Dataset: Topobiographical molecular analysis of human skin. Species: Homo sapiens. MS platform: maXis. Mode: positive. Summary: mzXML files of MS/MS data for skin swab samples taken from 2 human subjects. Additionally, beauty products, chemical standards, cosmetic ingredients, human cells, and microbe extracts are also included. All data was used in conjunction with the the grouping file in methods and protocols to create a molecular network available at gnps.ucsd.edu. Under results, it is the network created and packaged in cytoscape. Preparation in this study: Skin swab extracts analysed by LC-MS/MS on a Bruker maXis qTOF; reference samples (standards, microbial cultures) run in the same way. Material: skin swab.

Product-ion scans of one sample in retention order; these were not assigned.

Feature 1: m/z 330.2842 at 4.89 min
Product m/z  relative abundance (%)
98.983  9
105.032  15
109.098  4
123.120  2
125.129  4
127.111  4
133.102  3
147.984  3
149.058  100
150.060  7
155.116  2
203.132  3
228.231  3
252.996  4
254.993  3
264.265  7
265.270  5
266.214  3
276.259  3
277.253  4
279.231  7
283.284  3
285.061  4
290.192  3
294.277  41
295.282  6
311.217  3
312.286  6

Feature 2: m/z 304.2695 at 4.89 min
Product m/z  relative abundance (%)
106.067  35
109.101  46
113.058  100
159.075  35
160.113  37
184.064  42
191.050  35
197.119  33
200.072  46
203.084  33
205.120  40
206.115  39
225.166  35
229.212  47
233.105  33
234.108  35
239.169  33
249.194  37
252.166  35
256.263  93
263.082  44
268.262  98
285.268  33
286.271  68
287.132  40
287.273  39
295.196  33
302.147  35

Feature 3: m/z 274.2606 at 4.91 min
Product m/z  relative abundance (%)
95.082  9
107.073  11
109.097  21
117.068  9
131.085  9
133.096  9
139.110  9
141.091  9
152.115  9
159.959  9
185.044  9
194.066  9
202.161  9
211.132  9
212.234  15
213.037  9
215.067  9
215.137  9
219.213  9
226.255  17
236.214  9
237.184  9
238.088  9
238.252  34
239.251  9
256.124  9
256.262  100
257.264  25

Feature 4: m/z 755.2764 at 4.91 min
Product m/z  relative abundance (%)
97.030  47
117.066  47
118.075  51
119.081  47
133.064  51
145.099  100
159.077  47
171.068  55
181.093  49
185.101  49
195.113  55
227.113  47
301.094  49
313.175  66
365.129  87
382.885  62
400.233  53
416.252  55
419.145  51
449.213  53
494.233  49
501.188  55
524.299  53
614.017  51
614.286  66
633.991  51
669.425  53
737.308  51

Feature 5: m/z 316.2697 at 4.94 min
Product m/z  relative abundance (%)
105.033  34
107.086  5
111.111  8
121.100  6
135.116  6
136.122  8
141.129  5
149.058  100
150.062  15
151.062  5
155.144  5
171.102  9
177.090  19
177.118  5
189.107  8
211.054  5
227.997  5
262.251  7
263.240  7
268.260  7
280.262  56
281.240  5
281.263  11
296.095  5
297.207  5
298.272  48
299.276  10
301.249  5

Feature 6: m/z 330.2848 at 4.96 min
Product m/z  relative abundance (%)
93.057  3
97.101  2
105.033  15
109.066  2
109.101  2
123.077  2
149.058  100
150.063  10
150.984  2
155.107  3
172.111  3
193.192  4
211.205  5
228.230  5
262.249  2
264.265  17
265.272  4
277.216  3
277.249  4
278.216  2
292.263  7
293.206  5
294.077  2
294.278  71
295.280  27
296.281  5
312.288  13
313.289  4

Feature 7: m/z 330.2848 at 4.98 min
Product m/z  relative abundance (%)
97.083  4
104.064  4
105.032  31
106.034  6
106.072  5
127.072  4
141.127  4
149.058  100
150.060  15
150.999  4
157.118  4
179.113  4
186.117  4
193.098  4
211.211  6
219.065  4
259.239  4
262.253  6
264.267  15
275.199  9
277.209  4
282.271  6
292.264  7
293.205  4
294.278  68
295.278  19
312.289  13
313.290  5

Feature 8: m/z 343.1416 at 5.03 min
Product m/z  relative abundance (%)
93.970  4
104.067  7
105.032  47
106.033  4
109.099  4
116.999  4
119.090  4
137.096  4
139.009  5
154.021  4
163.074  100
164.077  11
177.057  4
179.002  4
226.023  4
241.231  4
250.209  4
277.151  4
283.144  4
289.103  5
291.199  4
293.242  4
305.161  5
306.207  4
326.265  4
327.207  4
333.113  5
341.270  4

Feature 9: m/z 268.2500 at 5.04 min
Product m/z  relative abundance (%)
105.032  24
109.097  29
123.115  34
127.107  26
131.970  28
133.107  26
136.115  25
141.070  24
141.124  46
154.055  39
155.108  28
163.075  26
191.171  25
209.113  28
229.070  28
238.249  100
239.246  26
239.267  30
245.106  28
250.246  56
251.197  49
266.183  25

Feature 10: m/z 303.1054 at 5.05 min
Product m/z  relative abundance (%)
105.036  43
113.056  100
121.070  43
134.993  50
155.081  52
171.030  43
178.095  50
181.077  45
213.161  48
226.104  43
233.032  52
237.086  48
257.255  45
261.104  45
266.238  43
267.082  52
267.151  45
285.188  45
285.281  48
286.290  82
298.996  45
301.134  43

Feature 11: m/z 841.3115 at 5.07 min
Product m/z  relative abundance (%)
95.047  95
116.059  59
117.068  72
121.099  67
133.099  59
159.118  64
167.100  67
179.084  62
180.897  59
181.101  64
188.058  67
193.045  72
204.110  64
205.915  62
214.129  59
229.037  67
229.091  59
235.140  62
284.121  64
290.904  69
319.079  62
346.211  59
383.176  72
481.212  100
560.771  64
601.303  64
713.421  62
746.448  67

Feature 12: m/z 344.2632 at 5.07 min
Product m/z  relative abundance (%)
91.056  3
93.068  3
103.977  3
104.069  26
105.032  30
105.067  3
106.038  13
109.097  3
122.080  3
123.114  3
139.115  3
154.073  3
160.833  3
162.861  3
163.073  100
164.077  16
174.083  3
227.106  3
255.987  3
266.151  3
275.198  4
279.231  3
281.227  3
300.021  3
302.019  3
326.262  7
329.112  3
342.301  3

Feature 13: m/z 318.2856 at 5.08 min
Product m/z  relative abundance (%)
103.053  12
109.059  11
111.078  12
123.118  11
125.131  12
141.089  13
149.057  29
150.061  32
151.072  15
163.071  20
177.087  36
178.095  13
199.984  13
211.036  10
232.089  12
236.239  10
258.225  13
265.266  16
270.274  13
282.276  39
283.278  18
285.128  10
299.255  9
300.286  100
301.295  21
316.319  7

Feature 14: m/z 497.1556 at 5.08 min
Product m/z  relative abundance (%)
105.069  41
118.090  43
121.064  39
127.114  39
167.103  39
179.140  39
181.058  51
183.132  51
193.089  41
215.172  49
233.074  88
235.000  51
261.105  100
269.179  41
277.071  45
285.208  45
292.187  41
296.153  45
337.104  84
350.099  51
432.693  49
459.169  41
459.327  43
470.533  53
477.291  43
480.264  59
492.316  45
493.115  47

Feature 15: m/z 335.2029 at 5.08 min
Product m/z  relative abundance (%)
101.940  61
105.029  54
115.050  56
117.004  66
149.058  80
150.059  76
151.066  100
152.065  68
172.108  51
181.125  46
183.210  49
190.068  49
197.957  61
235.064  49
255.207  44
257.173  54
283.152  51
308.257  44
310.088  54
315.227  44
333.160  56
333.202  46
333.272  34

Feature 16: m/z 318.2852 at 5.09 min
Product m/z  relative abundance (%)
105.030  16
109.098  14
125.129  15
128.057  19
131.085  18
149.058  26
149.094  18
150.062  22
162.066  18
163.072  15
177.088  76
178.089  15
195.109  16
205.097  16
256.261  24
267.226  16
268.124  20
271.134  18
280.228  16
281.057  16
282.276  78
283.283  26
291.094  16
299.168  15
299.296  16
300.286  100
301.287  20
316.317  53

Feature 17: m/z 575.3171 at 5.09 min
Product m/z  relative abundance (%)
125.093  22
171.097  12
189.110  22
227.127  45
228.129  14
230.146  16
231.176  12
245.135  34
261.107  28
262.115  17
313.200  15
337.102  67
338.099  12
339.110  13
365.134  38
369.226  61
387.235  100
388.241  15
389.248  22
397.030  10
399.239  16
415.230  85
416.233  16
539.319  49
540.317  13
557.329  99
558.332  35
559.333  11

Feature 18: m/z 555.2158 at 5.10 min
Product m/z  relative abundance (%)
117.069  58
119.090  100
131.085  81
135.113  64
143.082  67
145.063  69
145.096  83
160.115  64
198.013  61
223.062  61
233.072  61
239.120  58
241.055  61
257.147  53
277.148  72
283.258  56
288.009  61
311.216  61
314.173  56
351.164  64
385.070  56
403.222  67
463.658  67
495.219  67
504.179  56
521.360  67
534.409  69
541.325  64

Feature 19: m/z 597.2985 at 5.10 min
Product m/z  relative abundance (%)
105.033  66
123.039  47
161.103  37
163.071  82
165.074  36
177.062  34
190.120  34
201.077  44
208.029  39
257.091  36
265.192  39
288.086  47
299.271  37
337.101  52
342.983  36
370.231  36
382.130  37
388.246  56
393.220  36
394.100  39
418.246  36
435.232  37
439.944  40
547.392  36
579.308  37
586.575  37
594.183  40
595.341  100

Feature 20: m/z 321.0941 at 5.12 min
Product m/z  relative abundance (%)
107.084  13
109.096  9
145.084  7
199.075  13
201.015  8
202.147  8
226.224  8
238.245  9
247.243  8
253.262  8
254.278  13
255.291  8
257.268  9
263.172  8
266.256  9
268.150  7
272.284  7
282.275  22
283.281  50
283.341  7
284.282  14
285.292  9
290.152  9
300.288  31
301.290  43
302.296  18
318.297  85
319.301  100

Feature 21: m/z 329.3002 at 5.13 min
Product m/z  relative abundance (%)
95.085  7
105.033  25
107.083  5
114.091  6
131.108  6
137.098  4
139.110  5
149.057  76
154.930  4
181.119  4
193.084  4
196.104  5
209.192  5
210.148  5
229.085  5
243.205  5
251.163  5
265.121  5
268.261  100
269.267  19
277.218  10
285.185  5
289.145  6
295.093  5
295.192  5
295.227  19
297.242  5
301.169  5

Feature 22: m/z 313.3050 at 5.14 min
Product m/z  relative abundance (%)
100.081  7
105.012  7
105.032  47
107.087  7
121.101  8
135.115  12
148.968  8
149.057  100
150.060  8
153.055  7
155.106  7
199.075  8
209.109  8
209.152  7
216.089  7
221.083  7
223.222  7
225.041  7
241.193  9
268.261  70
270.276  8
277.213  45
278.287  7
294.272  10
295.225  31
296.231  9
311.125  7
311.196  7

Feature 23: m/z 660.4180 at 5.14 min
Product m/z  relative abundance (%)
107.073  10
121.096  11
125.058  9
187.135  10
194.104  10
195.097  11
235.137  12
261.096  10
267.096  10
282.280  10
305.970  9
315.358  9
318.297  100
319.302  19
320.308  15
321.100  10
333.196  10
335.217  12
340.267  12
341.287  9
365.134  39
373.708  11
402.264  9
413.919  14
467.192  10
545.277  11
649.822  11
657.281  11

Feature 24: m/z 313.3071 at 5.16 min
Product m/z  relative abundance (%)
105.031  35
106.037  8
107.083  7
117.087  7
129.063  9
131.088  7
134.103  10
141.087  8
149.059  100
149.084  8
150.063  14
159.098  7
177.091  16
183.097  8
195.100  8
212.095  11
220.097  10
249.219  8
268.261  38
269.271  16
279.256  7
280.231  7
290.155  8
294.272  8
295.288  8
297.129  11
311.134  8
311.216  24

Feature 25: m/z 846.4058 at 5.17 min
Product m/z  relative abundance (%)
107.083  5
119.084  50
120.088  4
135.078  13
281.136  6
295.115  2
415.210  100
416.213  26
417.211  5
432.236  24
433.238  9
434.239  2
437.191  39
438.192  2

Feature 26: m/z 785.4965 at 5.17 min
Product m/z  relative abundance (%)
95.083  4
116.072  4
145.948  4
149.094  5
169.106  4
178.050  4
183.075  5
195.111  4
211.202  7
263.085  5
268.261  100
269.262  25
271.284  5
371.326  66
372.330  22
373.329  6
389.234  5
393.082  5
395.233  4
412.250  4
415.212  11
423.258  5
432.242  5
434.175  6
437.190  6
438.190  5
488.227  5
782.340  4

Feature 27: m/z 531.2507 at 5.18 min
Product m/z  relative abundance (%)
107.079  18
111.044  13
114.099  7
119.055  7
119.084  100
120.093  6
123.005  6
127.040  8
131.087  7
133.061  24
145.099  12
161.131  6
181.105  9
222.157  7
235.204  7
243.102  15
246.131  7
263.126  23
272.028  7
305.181  7
339.211  7
378.118  7
397.198  14
411.171  11
418.120  7
443.504  10
495.293  7
513.313  7

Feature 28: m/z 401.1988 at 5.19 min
Product m/z  relative abundance (%)
101.057  22
111.043  16
115.055  10
119.086  11
122.037  9
129.053  28
144.104  9
149.094  11
153.097  12
181.084  11
183.098  14
201.109  100
201.140  11
202.110  24
255.157  16
265.117  11
273.165  26
321.253  9
329.162  18
338.135  9
338.208  9
341.228  10
367.237  17
370.709  12
377.156  10
377.187  9
387.234  22
398.207  11

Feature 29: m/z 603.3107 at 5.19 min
Product m/z  relative abundance (%)
107.082  14
117.066  5
125.095  10
135.074  8
153.088  8
171.093  7
227.126  39
228.131  9
261.107  13
270.276  7
337.099  7
365.134  46
366.132  7
397.219  34
398.223  21
399.224  6
412.157  6
415.230  100
416.229  26
417.235  8
538.036  5
549.301  7
555.334  5
567.314  42
568.317  14
585.326  35
586.330  13
587.337  10

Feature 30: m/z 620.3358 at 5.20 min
Product m/z  relative abundance (%)
125.095  27
126.095  12
153.090  31
171.097  13
227.127  66
246.150  12
307.186  13
310.238  15
319.226  11
331.181  24
331.229  11
332.188  13
335.212  25
336.217  14
337.103  43
365.134  24
379.204  12
397.219  55
398.220  11
415.230  100
416.235  32
416.272  11
567.318  32
568.314  32
585.323  55
586.328  16
603.332  25
620.340  17

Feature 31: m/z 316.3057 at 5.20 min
Product m/z  relative abundance (%)
105.032  22
109.097  4
123.041  5
125.094  4
129.149  4
149.016  4
149.058  100
150.065  10
151.064  5
155.106  9
177.089  25
178.097  4
179.094  4
179.140  5
179.177  4
191.078  4
202.127  4
225.089  4
229.082  4
243.084  5
243.212  5
251.232  5
256.112  5
264.257  4
282.276  7
297.054  6
299.110  6
314.326  8

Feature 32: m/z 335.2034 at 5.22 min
Product m/z  relative abundance (%)
105.030  36
105.075  48
106.036  33
111.118  33
119.082  36
122.081  41
149.059  85
150.062  100
151.067  45
182.098  41
185.028  33
211.062  41
215.055  40
224.007  34
234.102  40
239.972  41
264.095  40
269.124  34
273.098  33
278.216  31
280.219  33
293.208  33
295.116  34
308.246  33
333.200  50

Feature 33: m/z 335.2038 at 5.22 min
Product m/z  relative abundance (%)
100.073  25
105.032  58
106.034  56
121.101  28
149.058  100
150.061  75
155.111  20
166.990  22
175.071  20
177.090  18
195.099  15
198.080  20
215.021  24
245.106  22
252.261  19
255.088  24
266.141  18
273.111  18
295.235  17
308.221  18
317.214  22
325.673  19
332.188  20
333.198  27

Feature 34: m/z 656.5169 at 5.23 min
Product m/z  relative abundance (%)
121.103  3
151.077  3
163.116  3
227.126  5
228.129  3
242.235  5
276.265  4
278.281  4
288.954  3
290.289  5
293.210  5
306.279  5
308.293  29
309.299  7
326.303  13
327.304  8
328.308  4
330.256  5
344.316  100
345.318  30
346.230  3
346.319  4
397.197  4
415.236  6
417.186  4
418.187  6
453.246  4
624.340  3

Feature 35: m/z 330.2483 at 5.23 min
Product m/z  relative abundance (%)
95.083  7
105.033  14
105.063  7
106.036  7
111.113  7
120.064  7
127.031  7
139.111  13
149.057  100
150.060  11
150.111  7
155.104  10
156.118  7
163.147  6
173.119  12
226.092  8
232.213  6
257.227  6
268.257  8
269.007  6
275.202  7
277.214  20
278.217  9
279.227  27
291.186  7
295.227  12
309.315  7
311.125  6

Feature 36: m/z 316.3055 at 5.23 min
Product m/z  relative abundance (%)
95.087  6
105.033  32
106.034  5
106.048  12
119.071  5
123.112  7
135.111  5
149.058  100
150.060  13
155.106  7
161.131  5
163.074  28
169.158  5
175.110  6
177.095  16
201.122  5
219.201  6
233.220  6
236.083  6
243.202  6
261.221  5
271.150  5
277.161  5
277.220  5
278.228  5
279.230  13
293.167  5
297.061  6

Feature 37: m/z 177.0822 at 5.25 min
Product m/z  relative abundance (%)
95.089  4
96.956  5
105.032  100
106.035  7
106.989  3
115.053  4
123.043  26
124.045  4
131.044  4
145.022  4

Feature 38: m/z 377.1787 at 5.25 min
Product m/z  relative abundance (%)
105.032  63
106.033  23
123.043  25
126.087  24
133.057  22
141.024  23
149.060  22
156.105  23
159.088  22
159.126  27
177.090  100
183.101  25
191.177  25
201.114  37
226.083  24
226.107  26
227.065  23
235.103  23
242.047  25
255.152  23
275.076  23
302.129  28
306.136  26
307.130  39
309.136  24
337.105  24
375.136  25
375.299  26

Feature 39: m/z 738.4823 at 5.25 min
Product m/z  relative abundance (%)
125.094  7
161.052  7
167.067  7
169.093  7
177.088  11
242.241  12
272.028  7
276.268  8
278.286  13
291.294  7
299.227  8
306.280  15
308.291  35
326.302  22
327.305  13
334.188  7
344.312  100
345.316  13
346.005  7
346.321  11
417.183  26
419.210  7
540.797  7
564.284  7
591.172  7
734.448  7
735.375  7
736.428  7

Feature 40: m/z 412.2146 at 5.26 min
Product m/z  relative abundance (%)
105.032  19
111.042  2
177.090  100
178.093  11
195.101  4
201.110  9
273.167  10
274.174  3
377.194  6

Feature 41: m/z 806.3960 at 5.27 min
Product m/z  relative abundance (%)
105.032  9
112.047  6
129.054  6
175.115  6
177.089  22
201.108  6
206.109  6
253.158  7
256.045  6
263.121  7
272.041  6
345.129  6
372.963  8
373.182  6
395.205  22
396.207  10
409.924  6
412.226  9
417.187  100
418.186  14
540.326  7
553.278  6
603.334  7
607.767  8
641.397  8
678.809  7
739.183  6
748.895  7

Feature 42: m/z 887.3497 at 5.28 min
Product m/z  relative abundance (%)
101.057  36
105.026  28
107.049  26
115.061  31
117.068  28
129.103  40
150.069  39
155.067  100
195.075  30
263.137  28
327.138  28
374.270  28
390.174  29
397.228  26
439.519  32
545.254  28
549.240  28
671.292  36
727.360  29
736.213  28
771.424  36
843.361  62
866.406  39
867.406  77
883.439  63
884.363  43
884.431  99
885.429  87

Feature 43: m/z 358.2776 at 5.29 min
Product m/z  relative abundance (%)
104.069  16
105.032  39
106.037  3
116.055  3
122.079  5
132.093  3
134.068  4
139.155  4
163.074  100
163.120  3
164.080  5
179.108  3
186.989  3
190.145  4
211.106  4
217.066  3
226.023  3
227.127  3
237.218  3
284.222  3
286.159  3
295.175  3
298.271  3
314.666  4
315.076  3
340.282  7
341.259  4
356.287  7

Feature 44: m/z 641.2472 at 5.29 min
Product m/z  relative abundance (%)
91.052  45
92.058  57
105.067  64
107.051  49
117.068  55
129.065  47
131.085  94
150.059  49
157.102  57
171.100  53
217.157  55
261.153  55
278.224  47
295.225  77
303.203  47
310.200  57
331.188  70
335.222  51
335.272  49
338.098  51
365.147  51
404.272  47
407.232  47
472.173  60
499.685  51
551.386  49
607.345  49
639.321  100

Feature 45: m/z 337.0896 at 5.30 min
Product m/z  relative abundance (%)
121.097  11
135.044  11
135.115  12
141.089  12
149.087  11
163.070  14
165.074  11
167.031  12
167.108  12
171.095  11
175.070  15
198.189  15
205.057  10
210.035  14
217.083  12
225.080  10
243.095  18
247.205  10
271.169  10
279.117  11
282.268  10
298.175  13
308.902  12
309.136  12
310.126  12
319.225  12
321.100  12
335.217  100

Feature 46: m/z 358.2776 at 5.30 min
Product m/z  relative abundance (%)
95.087  3
104.067  3
105.033  25
105.073  3
119.047  3
122.078  6
123.118  3
145.096  3
163.074  100
164.076  14
171.123  3
180.079  2
191.083  3
201.150  3
211.068  3
217.142  3
260.043  4
275.109  3
280.224  3
315.160  2
341.272  3

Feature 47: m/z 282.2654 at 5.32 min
Product m/z  relative abundance (%)
93.070  16
95.086  14
109.064  14
120.974  13
123.115  25
132.089  13
136.122  14
137.138  20
149.145  12
173.150  14
177.160  16
177.918  14
178.996  14
187.165  18
191.180  14
201.181  18
207.124  16
212.982  13
223.255  14
224.073  14
238.257  16
245.013  16
252.065  15
252.267  100
253.267  42
264.268  23
265.269  13
267.190  14

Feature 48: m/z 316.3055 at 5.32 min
Product m/z  relative abundance (%)
105.032  48
106.086  13
107.040  9
110.106  9
124.991  11
139.040  9
149.058  100
150.063  40
161.133  9
166.100  13
204.000  9
207.078  12
210.067  10
249.040  9
255.232  11
271.182  11
272.271  10
273.233  12
277.187  11
279.229  10
279.247  10
282.205  14
287.688  11
290.189  11
297.204  9
301.217  15
314.295  21
314.328  14

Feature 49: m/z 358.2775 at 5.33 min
Product m/z  relative abundance (%)
93.066  2
104.069  64
105.031  34
106.035  4
106.072  2
107.038  2
109.097  2
119.047  2
122.079  22
123.074  2
124.088  2
126.946  2
163.074  100
164.075  6
173.056  2
179.068  2
195.147  3
212.130  2
217.195  2
219.209  2
237.219  3
272.110  2
325.199  2
339.200  2
340.282  23
341.277  4
342.273  3
356.279  4

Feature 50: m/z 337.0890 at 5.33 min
Product m/z  relative abundance (%)
100.111  3
125.065  3
128.064  3
133.085  3
135.007  3
149.059  4
150.064  3
151.082  4
152.115  3
154.132  3
165.125  3
167.113  3
185.055  4
185.147  3
229.070  4
241.011  3
251.074  4
260.213  3
268.120  3
273.068  3
275.257  3
282.245  3
293.050  3
293.112  3
295.153  3
335.115  4
335.180  5
335.218  100

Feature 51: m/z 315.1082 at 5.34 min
Product m/z  relative abundance (%)
88.070  3
105.031  28
106.037  5
109.097  2
111.118  3
117.067  3
133.099  3
140.111  3
149.058  100
150.062  12
155.103  5
175.120  2
177.092  9
178.087  3
188.078  3
201.077  3
209.117  3
209.157  3
211.143  3
231.172  3
267.154  3
277.218  6
279.237  3
281.247  3
297.285  3
313.160  5
313.265  3
313.316  5
